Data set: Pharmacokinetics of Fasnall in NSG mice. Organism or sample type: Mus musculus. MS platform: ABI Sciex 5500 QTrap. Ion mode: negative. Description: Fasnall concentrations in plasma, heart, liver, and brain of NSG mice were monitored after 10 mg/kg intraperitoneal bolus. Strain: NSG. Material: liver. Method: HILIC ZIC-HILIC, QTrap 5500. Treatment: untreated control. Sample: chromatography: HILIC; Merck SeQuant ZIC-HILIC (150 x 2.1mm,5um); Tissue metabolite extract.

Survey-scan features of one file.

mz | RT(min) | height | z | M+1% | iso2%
255.230 | 1.33 | 8.3e5 | - | - | -
253.217 | 1.35 | 1.1e5 | - | - | -
227.202 | 1.40 | 3.0e4 | - | - | -
143.108 | 1.46 | 4.4e4 | - | - | -
269.249 | 1.46 | 4.1e4 | - | - | -
78.960 | 1.57 | 4.1e2 | - | - | -
78.960 | 2.35 | 1.2e2 | - | - | -
227.202 | 2.58 | 3.5e3 | - | - | -
73.030 | 2.65 | 2.7e5 | - | - | -
88.052 | 2.65 | 2.0e4 | - | - | -
78.960 | 2.65 | 4.1e2 | - | - | -
87.009 | 3.09 | 1.3e7 | - | - | -
71.014 | 3.09 | 2.7e5 | - | - | -
62.033 | 3.32 | 2.4e6 | - | - | -
59.014 | 3.32 | 7.1e5 | - | - | -
44.998 | 3.66 | 9.7e5 | - | - | -
147.045 | 3.69 | 3.6e5 | - | - | -
73.030 | 3.76 | 6.3e4 | - | - | -
408.011 | 4.39 | 5.6e3 | - | - | -
78.960 | 4.41 | 8.0e4 | - | - | -
78.960 | 4.46 | 1.1e5 | - | - | -
78.960 | 4.56 | 5.6e4 | - | - | -
408.011 | 4.84 | 1.6e4 | - | - | -
408.011 | 4.92 | 1.7e4 | - | - | -
120.012 | 4.94 | 4.3e3 | - | - | -
408.011 | 4.97 | 9.3e3 | - | - | -
408.011 | 5.13 | 1.3e3 | - | - | -
78.960 | 5.24 | 2.0e3 | - | - | -
87.009 | 5.29 | 2.8e3 | - | - | -
120.012 | 5.32 | 8.0e3 | - | - | -
408.011 | 5.35 | 8.1e3 | - | - | -
78.960 | 5.38 | 1.5e4 | - | - | -
78.960 | 5.41 | 1.6e4 | - | - | -
408.011 | 5.41 | 1.0e4 | - | - | -
78.960 | 5.43 | 1.3e4 | - | - | -
408.011 | 5.46 | 7.0e3 | - | - | -
78.960 | 5.52 | 5.3e3 | - | - | -
78.960 | 5.55 | 4.3e3 | - | - | -
408.011 | 5.64 | 1.0e3 | - | - | -
120.012 | 5.79 | 1.0e4 | - | - | -
73.033 | 5.92 | 9.0e4 | - | - | -
272.900 | 5.92 | 4.5e4 | - | - | -
408.011 | 5.92 | 6.5e2 | - | - | -
408.011 | 6.02 | 4.8e3 | - | - | -
78.960 | 6.06 | 2.5e4 | - | - | -
78.960 | 6.09 | 5.9e4 | - | - | -
78.960 | 6.16 | 1.5e5 | - | - | -
408.011 | 6.16 | 6.6e4 | - | - | -
102.056 | 6.20 | 2.9e6 | - | - | -
128.035 | 6.20 | 5.4e5 | - | - | -
408.011 | 6.20 | 7.2e4 | - | - | -
120.012 | 6.20 | 2.7e4 | - | - | -
78.960 | 6.23 | 1.5e5 | - | - | -
78.960 | 6.30 | 5.0e4 | - | - | -
79.957 | 6.33 | 1.1e7 | - | - | -
78.960 | 6.37 | 2.2e4 | - | - | -
87.009 | 6.40 | 1.1e4 | - | - | -
115.004 | 6.44 | 1.2e5 | - | - | -
78.960 | 6.44 | 1.2e4 | - | - | -
88.040 | 6.47 | 4.5e5 | - | - | -
408.011 | 6.47 | 2.3e3 | - | - | -
78.960 | 6.50 | 4.0e3 | - | - | -
73.033 | 6.64 | 4.0e6 | - | - | -
99.009 | 6.64 | 4.9e5 | - | - | -
78.960 | 6.86 | 1.6e3 | - | - | -
78.960 | 6.93 | 1.9e3 | - | - | -
115.004 | 6.97 | 3.5e4 | - | - | -
78.960 | 7.04 | 1.0e3 | - | - | -
120.012 | 7.07 | 1.1e4 | - | - | -
115.004 | 7.18 | 4.3e6 | - | - | -
71.014 | 7.18 | 1.4e6 | - | - | -
71.014 | 7.22 | 1.4e6 | - | - | -
115.004 | 7.25 | 4.3e6 | - | - | -
426.020 | 7.25 | 1.1e2 | - | - | -
79.957 | 7.40 | 5.5e5 | - | - | -
120.012 | 7.40 | 6.6e4 | - | - | -
99.009 | 7.40 | 9.7e3 | - | - | -
73.033 | 7.43 | 5.9e4 | - | - | -
408.011 | 8.47 | 2.8e2 | - | - | -
111.009 | 8.53 | 8.4e5 | - | - | -
71.014 | 8.53 | 1.7e4 | - | - | -
173.009 | 8.83 | 6.7e4 | - | - | -
